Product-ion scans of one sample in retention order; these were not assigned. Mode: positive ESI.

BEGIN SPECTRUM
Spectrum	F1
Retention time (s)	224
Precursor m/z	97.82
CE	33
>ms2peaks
[97.97, 100]
[68.81, 2]
[54.92, 2]
[69.88, 1]
END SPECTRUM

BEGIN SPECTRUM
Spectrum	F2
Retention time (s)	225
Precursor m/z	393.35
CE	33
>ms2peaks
[149.07, 100]
[260.98, 94]
[149.98, 46]
[203.04, 41]
[231.27, 37]
[273.28, 29]
[375.38, 24]
[166.95, 20]
[185.07, 19]
[280.04, 18]
[279.21, 18]
[213.11, 14]
[233.27, 13]
[261.94, 13]
[376.80, 12]
[201.04, 12]
[361.16, 12]
[384.48, 12]
[360.13, 11]
[167.92, 11]
[303.37, 10]
[374.17, 10]
[333.41, 9]
[221.28, 7]
[357.24, 7]
[270.96, 6]
[215.37, 6]
[362.37, 6]
END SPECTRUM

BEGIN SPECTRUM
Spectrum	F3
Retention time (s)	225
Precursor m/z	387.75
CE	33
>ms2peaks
[213.06, 100]
[369.27, 78]
[370.37, 60]
[371.40, 59]
[368.33, 45]
[341.05, 29]
[355.16, 26]
[314.75, 26]
[356.12, 25]
[354.35, 25]
[328.46, 20]
[342.24, 20]
[327.28, 18]
[329.22, 15]
[353.20, 13]
[351.36, 11]
[181.02, 11]
[214.00, 10]
[301.25, 9]
[323.30, 9]
[297.52, 9]
[269.06, 7]
[343.27, 7]
[274.12, 7]
[335.26, 7]
[377.62, 7]
[225.22, 6]
[372.64, 6]
END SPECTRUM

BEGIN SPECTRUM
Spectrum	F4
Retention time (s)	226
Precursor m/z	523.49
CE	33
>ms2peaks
[329.20, 100]
[504.50, 41]
[505.45, 31]
[330.32, 30]
[503.46, 16]
[192.04, 15]
[328.58, 10]
[506.45, 10]
[331.27, 9]
[193.15, 6]
[227.19, 5]
[458.31, 4]
[313.27, 4]
[311.23, 4]
[325.37, 3]
[255.28, 3]
[459.40, 3]
[324.37, 2]
[164.14, 2]
[332.22, 2]
[457.24, 2]
END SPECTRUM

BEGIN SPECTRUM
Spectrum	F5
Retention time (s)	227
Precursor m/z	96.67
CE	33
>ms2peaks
[95.85, 100]
[96.88, 66]
END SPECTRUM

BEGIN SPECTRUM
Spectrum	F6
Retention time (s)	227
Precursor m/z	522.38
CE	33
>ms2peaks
[329.34, 100]
[504.48, 43]
[503.58, 28]
[505.61, 22]
[330.29, 21]
[328.55, 20]
[192.10, 16]
[331.31, 8]
[458.35, 6]
[502.78, 5]
[193.20, 5]
[227.31, 5]
[313.45, 4]
[324.36, 4]
[325.44, 3]
[164.17, 3]
[457.38, 3]
[226.20, 3]
[311.32, 3]
[254.38, 3]
[459.34, 3]
[430.49, 2]
END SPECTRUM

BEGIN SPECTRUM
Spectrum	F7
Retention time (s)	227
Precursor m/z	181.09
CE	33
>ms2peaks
[133.97, 100]
[132.89, 61]
[134.96, 25]
[162.93, 11]
[161.99, 5]
[131.91, 4]
[148.88, 4]
[160.76, 3]
END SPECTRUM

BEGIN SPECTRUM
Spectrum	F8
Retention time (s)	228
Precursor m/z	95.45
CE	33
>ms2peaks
[92.90, 100]
[63.07, 28]
[67.02, 26]
[76.94, 26]
END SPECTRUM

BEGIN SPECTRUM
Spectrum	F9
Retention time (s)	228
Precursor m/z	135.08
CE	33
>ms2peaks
[134.97, 100]
[88.93, 92]
[88.24, 3]
[106.97, 2]
END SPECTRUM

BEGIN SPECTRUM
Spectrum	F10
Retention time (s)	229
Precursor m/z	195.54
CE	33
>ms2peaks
[163.98, 100]
[163.09, 41]
[178.03, 9]
[177.01, 8]
[181.69, 6]
[134.01, 4]
[135.09, 4]
[148.77, 2]
END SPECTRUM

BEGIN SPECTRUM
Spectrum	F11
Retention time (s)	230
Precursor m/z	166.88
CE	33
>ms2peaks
[134.84, 100]
[150.02, 86]
[149.04, 32]
[121.10, 12]
[119.98, 11]
[148.00, 11]
[153.01, 10]
[134.04, 7]
[137.90, 6]
[138.94, 6]
[167.09, 3]
[122.99, 2]
END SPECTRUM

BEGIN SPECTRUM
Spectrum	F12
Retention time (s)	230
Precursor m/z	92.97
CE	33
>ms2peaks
[92.95, 100]
[91.23, 3]
[73.77, 1]
[60.94, 1]
[75.01, 1]
END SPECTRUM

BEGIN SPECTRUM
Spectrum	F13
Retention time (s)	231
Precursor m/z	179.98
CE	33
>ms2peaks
[162.97, 100]
[132.96, 24]
[133.99, 13]
[132.03, 6]
[161.09, 4]
[151.08, 2]
END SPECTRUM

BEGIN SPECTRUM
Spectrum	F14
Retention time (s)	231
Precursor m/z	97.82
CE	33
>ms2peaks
[97.84, 100]
[68.97, 3]
[54.81, 2]
[71.93, 1]
END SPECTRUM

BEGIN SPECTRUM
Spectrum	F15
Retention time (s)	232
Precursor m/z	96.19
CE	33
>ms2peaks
[95.92, 100]
[94.90, 49]
END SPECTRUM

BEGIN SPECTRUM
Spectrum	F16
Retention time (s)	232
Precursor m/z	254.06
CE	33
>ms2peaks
[237.02, 100]
[148.98, 4]
[235.32, 2]
END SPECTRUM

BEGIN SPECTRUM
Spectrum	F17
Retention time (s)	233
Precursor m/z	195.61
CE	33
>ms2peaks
[163.86, 100]
[162.98, 40]
[177.06, 20]
[148.99, 16]
[178.05, 10]
[133.99, 5]
[166.98, 5]
[181.72, 4]
[150.10, 4]
[135.00, 4]
[148.21, 3]
[179.04, 3]
END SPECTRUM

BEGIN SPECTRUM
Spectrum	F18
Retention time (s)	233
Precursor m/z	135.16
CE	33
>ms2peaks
[135.12, 100]
[88.93, 81]
[106.92, 3]
END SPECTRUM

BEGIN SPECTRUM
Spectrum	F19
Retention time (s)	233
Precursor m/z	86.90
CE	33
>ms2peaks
[86.88, 100]
[85.97, 62]
END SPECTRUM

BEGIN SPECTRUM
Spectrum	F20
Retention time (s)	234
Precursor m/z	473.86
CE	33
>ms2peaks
[393.36, 100]
[454.78, 82]
[457.40, 80]
[328.28, 66]
[392.39, 61]
[456.48, 50]
[427.47, 43]
[230.96, 35]
[455.55, 34]
[426.78, 30]
[374.74, 29]
[375.35, 24]
[279.28, 24]
[413.33, 24]
[412.43, 22]
[458.48, 22]
[264.95, 20]
[297.15, 20]
[280.39, 20]
[311.35, 19]
[442.35, 16]
[437.45, 16]
[293.25, 14]
[444.60, 14]
[281.51, 13]
[301.26, 13]
[440.76, 12]
[310.36, 12]
END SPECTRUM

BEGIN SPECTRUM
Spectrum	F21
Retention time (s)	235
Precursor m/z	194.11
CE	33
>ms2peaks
[166.00, 100]
[167.04, 16]
[165.18, 4]
END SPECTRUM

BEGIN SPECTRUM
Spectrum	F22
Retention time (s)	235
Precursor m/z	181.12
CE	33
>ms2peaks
[134.08, 100]
[133.09, 67]
[135.03, 25]
[163.05, 13]
[132.12, 6]
[162.03, 4]
[148.87, 3]
[161.01, 2]
END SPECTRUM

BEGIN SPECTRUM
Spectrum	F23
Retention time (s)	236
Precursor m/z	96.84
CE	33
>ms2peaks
[96.91, 100]
[69.02, 1]
END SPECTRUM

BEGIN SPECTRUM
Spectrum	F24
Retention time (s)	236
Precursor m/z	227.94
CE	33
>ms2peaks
[211.13, 100]
[210.50, 13]
[209.16, 3]
END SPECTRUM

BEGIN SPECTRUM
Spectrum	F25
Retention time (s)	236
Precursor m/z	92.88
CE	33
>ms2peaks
[92.90, 100]
[60.77, 2]
[63.74, 1]
[74.94, 1]
END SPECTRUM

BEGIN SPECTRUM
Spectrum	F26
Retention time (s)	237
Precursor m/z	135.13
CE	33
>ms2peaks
[88.96, 100]
[134.97, 94]
END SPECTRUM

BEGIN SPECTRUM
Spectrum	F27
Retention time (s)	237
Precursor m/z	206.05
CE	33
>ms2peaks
[188.90, 100]
[187.12, 3]
[171.05, 2]
END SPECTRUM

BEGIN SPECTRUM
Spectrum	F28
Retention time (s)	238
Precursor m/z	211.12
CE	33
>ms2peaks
[148.91, 100]
[193.06, 76]
[177.86, 37]
[192.24, 26]
[178.96, 11]
[194.11, 9]
[174.99, 6]
[150.02, 6]
[195.48, 5]
[133.05, 4]
[150.96, 4]
[165.06, 4]
[135.04, 3]
[163.33, 2]
[196.27, 2]
[211.28, 2]
[164.12, 2]
[197.01, 2]
END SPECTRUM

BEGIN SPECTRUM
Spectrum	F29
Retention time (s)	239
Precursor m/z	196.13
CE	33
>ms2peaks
[150.03, 100]
[163.85, 23]
[163.10, 9]
[149.10, 5]
END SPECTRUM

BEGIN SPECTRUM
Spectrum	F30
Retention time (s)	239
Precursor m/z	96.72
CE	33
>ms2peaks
[96.89, 100]
[69.05, 1]
END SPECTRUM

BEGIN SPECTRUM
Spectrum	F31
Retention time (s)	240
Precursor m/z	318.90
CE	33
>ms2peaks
[300.07, 100]
[301.12, 91]
[287.12, 30]
[226.48, 20]
[286.15, 19]
[225.84, 13]
[245.34, 12]
[282.57, 12]
[135.95, 12]
[288.30, 12]
[259.38, 11]
[302.35, 11]
[241.10, 11]
[261.25, 10]
[258.45, 10]
[273.25, 10]
[290.12, 9]
[227.23, 9]
[272.33, 9]
[193.13, 8]
[150.07, 7]
[260.11, 6]
[257.54, 6]
[256.79, 6]
[283.41, 5]
[285.49, 5]
[135.35, 5]
[227.92, 5]
END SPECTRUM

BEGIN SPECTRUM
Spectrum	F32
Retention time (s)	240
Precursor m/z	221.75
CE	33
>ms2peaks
[203.11, 100]
[204.11, 57]
[174.94, 41]
[188.96, 39]
[192.98, 37]
[190.01, 36]
[194.10, 28]
[161.00, 20]
[205.13, 19]
[179.14, 18]
[178.11, 18]
[165.03, 17]
[163.05, 15]
[118.00, 14]
[177.03, 14]
[185.00, 13]
[207.02, 13]
[175.91, 12]
[90.65, 11]
[119.03, 8]
[137.07, 8]
[120.83, 8]
[147.12, 7]
[134.86, 6]
[159.04, 6]
[186.89, 6]
[128.21, 6]
[150.04, 5]
END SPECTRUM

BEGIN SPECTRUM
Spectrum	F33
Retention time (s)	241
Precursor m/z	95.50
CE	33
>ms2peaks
[95.86, 100]
[94.91, 96]
END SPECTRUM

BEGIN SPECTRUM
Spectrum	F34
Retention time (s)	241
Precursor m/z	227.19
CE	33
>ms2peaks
[195.05, 100]
[209.09, 73]
[180.04, 11]
[196.13, 5]
[210.09, 4]
[179.26, 3]
END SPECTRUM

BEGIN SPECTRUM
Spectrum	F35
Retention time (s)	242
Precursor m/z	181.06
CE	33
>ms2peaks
[133.97, 100]
[133.03, 73]
[135.03, 21]
[163.02, 17]
[162.16, 5]
[132.12, 5]
[148.97, 3]
[160.98, 2]
END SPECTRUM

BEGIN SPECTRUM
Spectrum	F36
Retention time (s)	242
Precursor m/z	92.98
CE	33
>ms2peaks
[92.85, 100]
[63.92, 2]
[74.01, 1]
[79.90, 1]
END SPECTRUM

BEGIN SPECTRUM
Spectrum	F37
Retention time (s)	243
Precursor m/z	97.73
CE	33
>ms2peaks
[97.90, 100]
[68.85, 3]
[54.91, 2]
END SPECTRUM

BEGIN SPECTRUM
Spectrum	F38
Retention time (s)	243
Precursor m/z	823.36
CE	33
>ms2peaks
[805.38, 100]
[538.33, 96]
[791.35, 45]
[700.37, 36]
[659.39, 35]
[660.39, 29]
[773.33, 25]
[643.35, 24]
[627.47, 20]
[506.42, 20]
[628.46, 16]
[668.38, 12]
[699.76, 12]
[611.47, 9]
[661.52, 7]
[790.50, 7]
[789.36, 6]
[629.49, 3]
[803.39, 3]
END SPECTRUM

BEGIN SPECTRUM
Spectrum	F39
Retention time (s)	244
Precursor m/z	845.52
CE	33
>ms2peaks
[813.38, 100]
[814.42, 37]
[722.41, 19]
[690.34, 18]
[691.43, 8]
[723.33, 5]
[650.41, 4]
[827.51, 3]
END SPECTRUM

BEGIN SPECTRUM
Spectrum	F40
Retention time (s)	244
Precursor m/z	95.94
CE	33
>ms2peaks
[95.85, 100]
[66.93, 1]
[67.90, 1]
END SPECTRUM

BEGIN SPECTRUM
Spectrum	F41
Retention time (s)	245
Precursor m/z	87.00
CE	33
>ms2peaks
[86.92, 100]
[85.94, 65]
END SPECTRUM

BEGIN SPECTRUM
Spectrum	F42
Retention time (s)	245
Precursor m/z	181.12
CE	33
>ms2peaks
[162.96, 100]
[133.99, 54]
[132.92, 31]
[134.92, 13]
[162.07, 3]
[125.08, 2]
[132.04, 2]
END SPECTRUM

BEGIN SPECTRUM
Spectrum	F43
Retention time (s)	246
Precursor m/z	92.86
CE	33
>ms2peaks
[93.07, 100]
[91.94, 28]
END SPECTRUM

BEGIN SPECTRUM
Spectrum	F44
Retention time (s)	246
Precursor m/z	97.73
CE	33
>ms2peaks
[97.95, 100]
[68.86, 2]
[54.93, 1]
END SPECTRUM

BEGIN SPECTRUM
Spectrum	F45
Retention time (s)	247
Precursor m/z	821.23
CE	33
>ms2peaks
[659.32, 100]
[627.40, 47]
[803.57, 25]
[641.44, 23]
[789.33, 7]
[303.27, 6]
[583.45, 5]
[285.20, 3]
[802.95, 2]
END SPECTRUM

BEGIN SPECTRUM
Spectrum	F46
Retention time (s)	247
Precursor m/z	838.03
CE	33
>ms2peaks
[714.25, 100]
[805.50, 70]
[804.74, 36]
[674.97, 24]
[819.27, 22]
[818.47, 16]
[657.39, 13]
[814.76, 12]
[673.84, 12]
[642.72, 11]
[675.63, 11]
[792.71, 11]
[715.36, 10]
[643.59, 9]
[806.47, 9]
[682.41, 9]
[807.54, 9]
[749.90, 8]
[688.24, 8]
[772.30, 8]
[755.34, 7]
[651.50, 7]
[712.17, 7]
[820.38, 7]
[646.56, 5]
[774.90, 5]
[742.99, 4]
[683.48, 4]
END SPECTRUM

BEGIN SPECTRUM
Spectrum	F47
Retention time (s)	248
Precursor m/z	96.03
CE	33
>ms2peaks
[95.89, 100]
[94.95, 54]
END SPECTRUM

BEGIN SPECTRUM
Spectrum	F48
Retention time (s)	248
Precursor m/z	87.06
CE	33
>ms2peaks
[86.83, 100]
[69.02, 1]
[59.92, 1]
[69.99, 1]
[84.05, 1]
END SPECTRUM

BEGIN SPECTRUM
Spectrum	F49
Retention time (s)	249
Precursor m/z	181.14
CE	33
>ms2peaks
[134.00, 100]
[163.07, 65]
[133.01, 61]
[135.09, 23]
[132.04, 4]
[162.01, 4]
[148.85, 4]
[164.06, 2]
END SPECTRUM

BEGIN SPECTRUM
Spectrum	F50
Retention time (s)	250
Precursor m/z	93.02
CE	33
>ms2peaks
[92.85, 100]
[91.97, 38]
END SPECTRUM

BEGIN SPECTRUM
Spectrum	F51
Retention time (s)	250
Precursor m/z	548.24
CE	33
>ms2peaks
[531.17, 100]
[414.10, 2]
END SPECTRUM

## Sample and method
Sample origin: Nicotiana tabacum
Method: LC-MS positive ion mode, Thermo LTQ
Material: leaf
Strain: White Burley
Study: M-CMV infected Nicotiana tabacum
Repository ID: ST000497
